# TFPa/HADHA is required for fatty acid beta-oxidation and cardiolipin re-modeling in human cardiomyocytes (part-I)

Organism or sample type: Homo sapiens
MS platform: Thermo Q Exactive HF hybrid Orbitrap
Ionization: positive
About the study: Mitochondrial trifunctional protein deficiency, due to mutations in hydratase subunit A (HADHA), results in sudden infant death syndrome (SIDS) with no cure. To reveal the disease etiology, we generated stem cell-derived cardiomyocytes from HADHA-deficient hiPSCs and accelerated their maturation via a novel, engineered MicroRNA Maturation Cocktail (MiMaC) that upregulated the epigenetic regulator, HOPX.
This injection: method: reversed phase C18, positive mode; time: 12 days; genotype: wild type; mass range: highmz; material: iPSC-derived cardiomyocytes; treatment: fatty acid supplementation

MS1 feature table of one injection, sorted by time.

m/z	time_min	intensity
1683.5260	10.92	1.1e5
1776.5646	10.93	2.5e5
1802.5795	10.93	1.5e5
1682.5223	10.93	1.1e5
1656.5064	10.93	1.0e5
1684.5298	10.93	7.5e4
1709.5432	10.93	6.1e4
1899.6331	10.93	5.6e4
1922.6385	10.93	4.7e4
1896.6227	10.93	1.3e5
1829.5985	10.94	5.6e4
1923.6418	10.94	5.9e4
1826.5820	10.96	3.8e4
1301.1967	10.98	6.5e4
1300.1933	10.99	6.6e4
1572.4330	11.02	5.5e4
1828.5977	11.06	4.5e4
1768.5535	11.07	1.5e5
1794.5684	11.07	2.7e5
1820.5828	11.07	1.9e5
1248.0341	11.07	1.2e5
1846.6034	11.07	1.1e5
1776.5640	11.07	7.5e4
1789.6178	11.07	6.1e4
1872.6224	11.07	5.5e4
1724.5313	11.07	4.8e4
1764.6066	11.07	4.8e4
1831.6164	11.07	3.7e4
1752.5602	11.09	2.9e5
1778.5808	11.09	2.9e5
1804.5866	11.09	1.5e5
1274.0497	11.09	1.4e5
1750.5492	11.09	8.2e4
1734.5120	11.09	5.9e4
1815.6283	11.09	4.6e4
1749.5775	11.09	1.4e5
1760.5295	11.09	9.0e4
1762.5332	11.09	7.6e4
1946.4501	11.09	4.9e4
1920.4304	11.09	3.8e4
1835.4525	11.09	3.5e4
1761.5325	11.10	1.1e5
1887.4931	11.10	6.6e4
1745.6857	11.10	5.1e4
1947.4525	11.10	4.0e4
1860.4665	11.10	4.0e4
1839.5785	11.10	3.7e4
1716.5970	11.11	3.2e5
1786.5410	11.11	8.0e4
1803.5081	11.11	1.0e5
1744.8297	11.11	3.8e4
1890.4943	11.11	3.7e4
1828.5202	11.11	7.2e4
1854.5434	11.11	5.1e4
1886.4841	11.11	4.8e4
1881.5646	11.12	3.8e4
1848.6178	11.14	2.9e5
1726.5459	11.14	2.6e5
1700.5311	11.14	2.5e5
1817.6475	11.14	2.2e5
1674.5135	11.14	1.3e5
1805.6026	11.14	9.2e4
1843.6610	11.14	8.1e4
1889.4879	11.14	5.9e4
1812.5567	11.14	5.2e4
1972.4632	11.14	4.2e4
1648.4969	11.14	3.6e4
1300.0647	11.14	1.1e5
1874.6346	11.16	8.5e4
1831.6149	11.16	5.1e4
1537.3932	11.16	4.6e4
1562.4057	11.16	7.5e4
1588.4219	11.17	8.2e4
1536.3890	11.17	3.9e4
1614.4373	11.18	7.7e4
1615.4409	11.18	9.7e4
1544.3944	11.18	4.6e4
1518.3771	11.18	4.1e4
1349.2837	11.20	4.2e4
1640.4522	11.20	3.7e4
1406.2693	11.20	3.0e5
1328.2225	11.20	2.0e5
1401.3144	11.20	1.3e5
1354.2388	11.20	1.2e5
1323.2672	11.21	6.6e4
1358.2715	11.21	4.6e4
1641.4560	11.21	4.6e4
1410.2990	11.21	4.6e4
1430.3403	11.22	1.7e5
1359.2765	11.22	4.4e4
1572.4279	11.23	1.6e5
1648.4486	11.23	1.5e5
1728.5620	11.23	1.3e5
1494.3780	11.23	1.2e5
1468.3622	11.23	1.1e5
1702.5455	11.23	7.9e4
1676.5376	11.23	5.2e4
1515.4433	11.23	5.2e4
1647.4493	11.24	1.2e5
1573.4316	11.25	1.8e5
1646.4482	11.25	6.8e4
1656.5850	11.26	2.6e5
1608.5051	11.26	2.2e5
1754.5783	11.26	2.0e5
1782.6012	11.26	1.8e5
1629.5662	11.26	1.7e5
1631.5729	11.26	1.2e5
1664.5490	11.26	9.1e4
1658.5973	11.26	6.6e4
1603.5499	11.26	5.1e4
1609.5084	11.27	2.4e5
1712.5679	11.27	2.4e5
1780.5947	11.27	2.2e5
1655.5819	11.27	2.2e5
1630.5696	11.27	2.0e5
1657.5885	11.27	1.6e5
1681.5969	11.27	1.4e5
1806.6107	11.27	1.4e5
1232.0410	11.27	1.3e5
1783.6040	11.27	8.5e4
1259.0612	11.27	5.0e4
1206.0255	11.27	4.6e4
1707.6134	11.27	4.0e4
1736.5684	11.27	3.7e4
1832.6272	11.27	5.6e4
1258.0577	11.28	5.3e4
1740.5921	11.28	3.5e4
1737.5730	11.28	4.3e4
1738.5827	11.30	6.5e4
1721.4711	11.45	7.5e4
1328.0999	11.45	4.2e4
1722.4700	11.46	9.6e4
1302.0839	11.46	9.0e4
1276.0681	11.46	7.6e4
1808.6291	11.46	5.7e4
1834.6465	11.46	4.8e4
1720.4691	11.46	4.6e4
1782.6124	11.46	4.0e4
1751.6027	11.46	3.6e4
1853.6573	11.46	1.9e5
1880.6771	11.46	6.0e4
1329.1029	11.46	3.6e4
1795.6689	11.46	7.8e4
1304.0912	11.46	4.0e4
1800.6228	11.47	3.4e5
1774.6071	11.47	3.1e5
1826.6383	11.47	2.6e5
1852.6535	11.47	1.5e5
1748.5923	11.47	1.2e5
1769.6520	11.47	7.3e4
1878.6694	11.47	6.5e4
1821.6842	11.47	5.6e4
1592.4541	11.49	3.3e5
1618.4698	11.49	3.0e5
1644.4849	11.49	1.1e5
1574.4425	11.54	7.9e4
1548.4240	11.54	8.8e4
1611.1856	11.55	3.6e4
1494.2696	11.56	3.5e5
1437.1465	11.56	1.5e5
1521.2924	11.56	6.7e4
1556.2500	11.56	6.7e4
1420.3368	11.56	5.7e4
1500.2910	11.56	5.0e4
1452.2901	11.57	3.0e5
1505.3022	11.57	1.2e5
1455.2861	11.57	8.7e4
1499.2889	11.57	1.1e5
1368.4087	11.58	1.4e5
1442.3306	11.58	9.1e4
1877.7051	11.58	1.8e5
1787.6379	11.58	1.2e5
1416.6123	11.59	1.7e5
1416.4444	11.59	6.5e4
1878.6947	11.60	2.2e5
1431.0904	11.60	3.6e5
1547.4928	11.61	2.9e5
1436.1017	11.61	2.8e5
1553.4525	11.61	1.8e5
1458.3789	11.61	1.6e5
1787.1310	11.61	1.3e5
1430.3732	11.61	1.7e5
1454.2917	11.62	2.9e5
1433.6342	11.62	2.0e5
1367.4637	11.62	1.8e5
1368.3964	11.62	1.8e5
1499.8466	11.62	1.7e5
1457.3712	11.62	1.4e5
1548.4871	11.62	8.2e4
1571.5012	11.63	2.0e5
1795.4910	11.63	1.7e5
1799.4877	11.63	1.2e5
1459.3857	11.63	1.2e5
1499.2891	11.63	9.2e4
1406.3480	11.64	2.5e5
1496.2752	11.65	3.4e5
1798.4839	11.65	1.5e5
1504.3000	11.65	1.2e5
1556.2502	11.65	6.7e4
1421.3536	11.65	5.7e4
